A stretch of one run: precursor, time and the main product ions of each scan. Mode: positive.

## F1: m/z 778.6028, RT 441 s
strong (>30%): 579.536 778.609
medium (5-30%): 720.557
weak (<5%): 59.063 743.623 761.638

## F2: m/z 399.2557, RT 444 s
strong (>30%): 299.175 338.967 381.325
medium (5-30%): 88.115 199.070 256.985 299.153 317.117

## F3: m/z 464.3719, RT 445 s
strong (>30%): 74.098 464.377
medium (5-30%): 343.004 343.031 382.397 382.414 447.103
weak (<5%): 88.113 149.019

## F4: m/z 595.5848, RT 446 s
strong (>30%): 59.062 317.116
medium (5-30%): 317.131

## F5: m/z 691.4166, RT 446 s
strong (>30%): 413.265 691.421
medium (5-30%): 301.141
weak (<5%): 411.965

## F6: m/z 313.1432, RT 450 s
strong (>30%): 91.055 149.023 205.088 313.148
medium (5-30%): 239.070
weak (<5%): 59.062 65.039 88.121 105.031 121.024 161.103 269.032 271.938 281.247 295.183 295.194 296.193 296.206 296.245

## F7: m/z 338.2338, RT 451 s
strong (>30%): 59.062
medium (5-30%): 60.066 60.083 149.023 256.265 279.094 279.162 321.316
weak (<5%): 59.090 69.070 71.085 83.094 88.115 101.063 127.049 149.134 205.084 233.158 280.092 296.297 303.298 321.261 321.275

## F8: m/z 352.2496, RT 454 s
strong (>30%): 74.098 352.250
medium (5-30%): 184.021
weak (<5%): 86.097

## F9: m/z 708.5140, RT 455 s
strong (>30%): 663.454 708.514
medium (5-30%): 495.266 551.330 607.394
weak (<5%): 439.203

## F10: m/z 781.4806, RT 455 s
strong (>30%): 781.481
medium (5-30%): 118.042 118.121 119.026 579.528 663.450 680.481 685.433 743.459 745.457
weak (<5%): 58.067 116.027 117.106 118.091 119.084 119.125 495.278 551.346 607.390 663.493 680.503 721.509 743.492 745.483 745.507 750.668 764.525

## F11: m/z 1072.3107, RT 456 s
strong (>30%): 1072.311
medium (5-30%): 281.051 355.071 371.102 429.090 445.121 503.108 1037.272
weak (<5%): 207.032 221.084 223.063 266.999 295.103 297.083 341.018 415.040 519.140 577.128 593.161 667.181 799.184 815.212 1021.249 1068.889

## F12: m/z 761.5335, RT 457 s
strong (>30%): 761.534
medium (5-30%): 99.094
weak (<5%): 58.064 97.077 98.077 309.279 663.456

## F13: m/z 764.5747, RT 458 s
strong (>30%): 764.577
medium (5-30%): 102.128 579.537 663.457
weak (<5%): 184.074 185.077 495.266 551.329 607.391

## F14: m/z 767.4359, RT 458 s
strong (>30%): 685.434 767.434
medium (5-30%): 102.128 582.546 666.468
weak (<5%): 103.129 377.119 496.266 552.337 579.549 580.542 581.527 581.552 582.567 664.466 665.461 683.216 725.418 726.395 750.632

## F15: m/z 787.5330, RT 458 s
strong (>30%): 787.541
medium (5-30%): 125.107 207.998 686.445
weak (<5%): 184.074 580.528 580.562 602.495 602.523 685.413 685.442 686.423 700.504 727.483 727.509 728.526

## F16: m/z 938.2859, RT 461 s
strong (>30%): 938.288
medium (5-30%): 355.070 371.101 429.089 445.118 889.236
weak (<5%): 221.081 237.079 266.998 281.050 297.077 341.019 503.109 519.121 519.140 878.403 878.433 903.259

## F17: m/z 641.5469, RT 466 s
strong (>30%): 59.062

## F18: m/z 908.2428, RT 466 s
strong (>30%): 908.239
medium (5-30%): 341.016 355.071 371.102 429.090 445.121
weak (<5%): 147.065 207.031 223.061 266.997 267.019 281.050 297.080 299.062 415.045 447.103 503.105 519.141 521.123 813.383

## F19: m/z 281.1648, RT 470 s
strong (>30%): 149.022 150.026 151.028
medium (5-30%): 205.088 206.092 207.089 281.165
weak (<5%): 93.033 94.035 121.029 122.030 123.034

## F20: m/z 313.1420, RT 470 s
strong (>30%): 91.054 149.023
medium (5-30%): 59.065 119.082 205.083 205.093 268.268
weak (<5%): 57.072 65.038 69.070 121.037 239.076 271.935 296.198

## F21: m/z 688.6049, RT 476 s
strong (>30%): 653.569 688.609
medium (5-30%): 327.290 392.288 393.289 401.328 671.587
weak (<5%): 149.024 150.025 167.034 227.131 253.257 277.221 279.151 279.164 280.162 341.308 383.312 391.281 503.318 653.422 670.456 671.414 671.529

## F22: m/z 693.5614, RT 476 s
strong (>30%): 693.566
medium (5-30%): 413.264 414.268 415.275
weak (<5%): 301.141 302.133 302.145 302.161 303.148 579.528 579.546

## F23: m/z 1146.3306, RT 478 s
strong (>30%): 1146.329
medium (5-30%): 355.070 371.102 429.089 445.121 503.107 1111.292
weak (<5%): 221.084 223.063 266.999 281.051 295.103 297.082 341.018 369.122 415.037 519.139 577.128 593.160 651.146 741.195 873.203 889.238 1095.263 1142.670

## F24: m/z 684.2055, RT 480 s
strong (>30%): 684.205
medium (5-30%): 341.018 355.071 429.088
weak (<5%): 147.065 207.032 221.084 267.000 281.051 295.103 324.989 400.987 445.123 475.006 489.058 651.145

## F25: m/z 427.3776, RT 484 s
strong (>30%): 185.117 427.383
medium (5-30%): 57.072 105.029 121.100 139.110 297.247 315.254 341.126 344.975 367.280 383.180 409.284
weak (<5%): 59.067 62.984 71.085 88.112 88.126 97.063 149.015 156.960 203.131 223.097 262.970 262.982 297.158 324.330 337.857 345.032 367.238 410.384

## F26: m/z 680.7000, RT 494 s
strong (>30%): 663.457
medium (5-30%): 495.266 551.328 607.393
weak (<5%): 439.205 680.707

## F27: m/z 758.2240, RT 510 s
strong (>30%): 758.224
medium (5-30%): 281.052 341.018 429.089 503.109
weak (<5%): 147.065 207.032 221.084 267.000 295.105 326.967 355.071 415.038 741.196 755.805

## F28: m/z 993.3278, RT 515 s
strong (>30%): 993.333
medium (5-30%): 933.416 933.514
weak (<5%): 59.062 129.060 723.326 723.340 785.593 881.122 915.389 931.417 933.164 933.368 933.454 954.166 957.424 963.180 963.239

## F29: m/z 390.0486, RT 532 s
strong (>30%): 348.999 355.075 373.185
medium (5-30%): 88.112 150.032 167.038 168.049 208.035 224.071 267.001 276.891 282.064 329.900 349.061 349.071 354.953 355.204 355.248 355.298 371.919 373.083 373.208 373.245
weak (<5%): 73.045 88.116 107.966 149.018 150.052 294.897 294.929

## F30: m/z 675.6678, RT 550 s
strong (>30%): 360.352 640.629
medium (5-30%): 675.667
weak (<5%): 658.639

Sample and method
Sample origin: Homo sapiens
Material: lipid standards
Method: reversed-phase LC-MS positive mode QTOF
Run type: standard
Dataset: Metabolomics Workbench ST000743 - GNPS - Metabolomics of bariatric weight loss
